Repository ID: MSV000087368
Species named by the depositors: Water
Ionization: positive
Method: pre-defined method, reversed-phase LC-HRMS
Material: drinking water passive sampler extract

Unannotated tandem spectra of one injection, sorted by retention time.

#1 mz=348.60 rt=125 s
146.016	19
163.054	20
181.060	18
181.064	20
203.078	20
204.021	30
204.025	23
207.040	27
207.044	39
225.050	23
225.054	26
225.058	23
253.038	23
269.043	34
269.049	18
279.054	24
279.058	25
279.063	23
281.025	26
281.032	32
281.036	33
287.053	22
287.058	26
317.050	26
317.060	23
317.065	27
323.065	48
331.044	26
331.057	33
331.062	22
337.056	100
337.063	89
338.064	21
339.033	38
339.038	58
339.048	27

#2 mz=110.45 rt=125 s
56.048	17
58.064	100
59.072	25
65.036	3
74.059	4
85.074	4

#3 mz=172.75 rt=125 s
56.049	100
57.050	3
58.028	3
58.064	5
60.043	7
70.064	12
74.059	9
83.056	3
83.059	5
86.057	15
86.060	16
88.038	5
97.074	11
102.053	29
114.054	8
129.065	5
130.047	4
130.050	4
132.064	19
142.068	5
142.071	5
142.077	3
160.059	5
160.063	4

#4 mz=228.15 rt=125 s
55.052	3
56.049	79
58.064	5
60.043	8
60.045	4
70.064	3
72.079	5
74.059	18
86.059	18
88.038	10
102.053	54
114.052	18
114.055	19
116.067	11
116.073	5
132.064	100
133.068	5
143.079	5
155.068	3
160.058	45
189.084	7
189.088	7

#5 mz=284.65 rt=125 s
56.049	5
60.044	5
74.059	12
86.059	17
88.038	9
102.053	6
114.054	27
132.066	100
133.066	4
160.059	86
161.063	3

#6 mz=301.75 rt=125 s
56.048	7
60.043	4
74.059	8
86.059	11
88.038	7
102.052	5
114.054	14
115.056	4
132.064	100
133.066	27
160.059	64
161.063	28
162.064	3

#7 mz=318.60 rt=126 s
182.041	19
213.044	5
257.074	12
271.049	3
271.054	3
315.081	100
316.083	17
317.065	5

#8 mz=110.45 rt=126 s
56.048	23
58.064	100
59.072	26
65.036	3
70.064	3
74.059	5
85.074	4

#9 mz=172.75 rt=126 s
56.049	100
58.063	5
60.043	8
70.064	13
74.059	13
83.057	4
83.060	4
86.059	20
88.038	7
97.073	8
97.075	10
102.053	30
114.054	10
118.086	3
129.061	5
129.065	4
129.068	3
130.047	4
132.062	18
142.071	5
160.054	3
160.059	4

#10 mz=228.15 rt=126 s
56.049	97
58.063	5
60.043	8
74.058	16
86.059	24
88.036	10
88.039	10
102.053	75
103.057	3
111.040	4
111.043	4
114.054	17
114.060	6
116.067	11
120.054	3
132.064	100
133.066	5
133.069	6
143.081	5
155.069	6
160.058	49
188.078	4
189.078	5
189.086	9

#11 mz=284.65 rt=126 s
56.049	5
60.044	5
74.059	11
86.059	16
88.038	10
102.053	6
114.054	25
132.064	100
133.066	4
160.059	85

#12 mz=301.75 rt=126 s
56.049	5
60.043	5
74.059	7
86.059	11
88.039	6
102.053	3
114.052	12
115.056	4
132.064	100
133.066	26
134.069	4
160.059	61
161.063	27
162.062	4

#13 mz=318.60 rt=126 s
182.041	15
213.044	5
257.074	11
271.052	3
315.083	100
316.081	16
317.062	6
317.075	3

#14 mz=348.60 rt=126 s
132.061	26
132.064	19
160.056	22
160.059	27
181.065	23
203.074	21
204.021	25
204.025	24
207.040	29
207.046	22
213.040	19
225.054	25
247.054	18
253.038	18
269.035	19
269.040	22
279.049	26
279.053	23
279.058	20
281.031	25
287.055	26
287.060	22
291.024	21
317.060	19
323.060	40
323.065	51
323.070	40
323.075	19
327.079	24
331.041	31
331.052	55
337.053	65
337.061	100
339.030	34
339.038	42
339.045	25

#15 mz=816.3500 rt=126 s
315.071	16
337.050	18
337.071	15
339.033	14
361.015	17
647.095	38
653.101	15
655.079	24
669.083	48
670.086	14
675.073	22
675.114	19
677.063	33
677.085	24
689.082	15
691.073	40
697.072	21
699.057	100
700.055	25
713.037	29
715.033	23
735.039	15

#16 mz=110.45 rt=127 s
56.049	16
58.064	100
59.071	32
65.036	4
65.039	4
68.047	3
71.058	4
74.060	6
85.076	5

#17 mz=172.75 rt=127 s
56.049	100
58.063	5
60.043	6
70.064	11
74.059	13
83.057	4
86.059	18
86.064	4
88.038	6
88.040	4
97.075	11
102.053	28
114.054	11
114.057	6
118.083	4
129.063	6
130.049	4
132.064	20
132.072	3
142.072	5
160.058	6
160.061	4

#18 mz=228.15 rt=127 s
55.053	3
56.049	100
60.042	12
60.046	4
70.061	3
72.078	3
74.058	14
83.047	3
86.059	27
88.034	4
88.036	10
88.039	15
88.041	5
102.053	76
103.057	4
111.041	3
114.052	19
114.058	11
116.069	12
116.076	4
132.064	92
133.068	7
133.071	4
143.077	4
143.081	4
155.071	3
160.059	53
189.086	9
189.094	3

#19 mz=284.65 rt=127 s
56.049	4
60.044	4
74.059	9
86.059	13
88.038	8
102.053	5
114.054	24
132.066	100
133.068	4
160.061	90
161.063	4

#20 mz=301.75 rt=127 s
56.049	7
60.044	5
74.058	8
86.059	13
88.038	8
102.052	4
102.055	4
114.054	14
115.055	4
132.064	100
133.068	30
160.059	70
161.063	31
162.064	4

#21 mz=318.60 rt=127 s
182.041	15
213.046	4
257.074	10
315.083	100
316.081	15
317.065	4

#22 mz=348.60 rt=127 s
132.064	21
146.016	22
160.058	19
203.076	22
204.017	16
204.021	18
204.027	23
207.040	24
225.056	17
225.062	16
251.046	17
253.036	24
269.035	21
269.045	36
269.052	18
279.058	17
281.027	17
281.034	20
287.050	18
317.050	24
317.060	24
323.067	50
327.072	19
327.079	18
327.084	19
331.041	18
331.049	28
331.054	39
331.059	25
337.043	18
337.063	100
337.071	32
339.030	25
339.038	36
339.043	20
339.048	17

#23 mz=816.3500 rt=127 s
337.061	17
353.026	15
361.021	18
647.095	42
655.083	23
669.072	56
670.079	18
675.092	31
677.059	23
677.074	29
691.063	42
692.048	17
697.076	18
699.049	100
700.055	30
713.030	36
715.029	28
719.055	21
735.028	15

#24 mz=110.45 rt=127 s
56.048	18
58.064	100
59.071	26
65.038	4
70.064	3
74.059	6
85.074	4

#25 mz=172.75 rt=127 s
56.049	100
58.064	5
60.043	8
70.064	13
74.059	12
83.060	4
86.059	18
88.036	5
97.074	8
102.053	30
114.051	8
114.054	10
118.084	3
129.065	5
132.064	19
142.070	3
142.073	5
160.056	4

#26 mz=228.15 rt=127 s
56.048	78
58.063	4
60.043	8
70.064	4
74.058	14
86.059	21
86.064	4
88.038	8
102.053	60
103.054	3
111.043	3
114.054	19
116.066	6
116.069	7
132.064	100
133.066	5
133.069	4
160.059	40
189.082	7
189.088	5

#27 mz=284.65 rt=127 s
56.049	4
60.044	4
74.059	10
86.059	13
88.038	8
102.053	5
114.054	18
132.064	100
133.066	3
160.059	82
161.063	3

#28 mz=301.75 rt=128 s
56.048	6
60.042	4
60.044	3
74.059	7
86.059	12
88.039	6
102.052	4
114.054	13
115.056	5
115.059	3
132.064	100
133.066	33
134.069	4
160.059	67
161.061	31
162.064	3

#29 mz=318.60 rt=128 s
182.041	17
213.044	4
257.074	11
315.081	100
316.083	14
317.070	4

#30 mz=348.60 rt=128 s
132.001	21
132.066	25
146.017	20
160.059	26
203.078	30
204.019	24
204.025	35
207.038	24
207.044	25
207.048	32
213.044	22
225.054	31
227.082	27
251.030	20
269.042	21
269.047	23
279.053	24
281.034	27
317.053	21
317.058	22
323.062	66
323.067	40
323.072	41
323.078	26
327.079	30
331.044	44
331.049	46
331.054	54
331.062	26
337.056	87
337.063	100
337.074	30
339.040	51
339.046	36
341.072	25
341.078	26
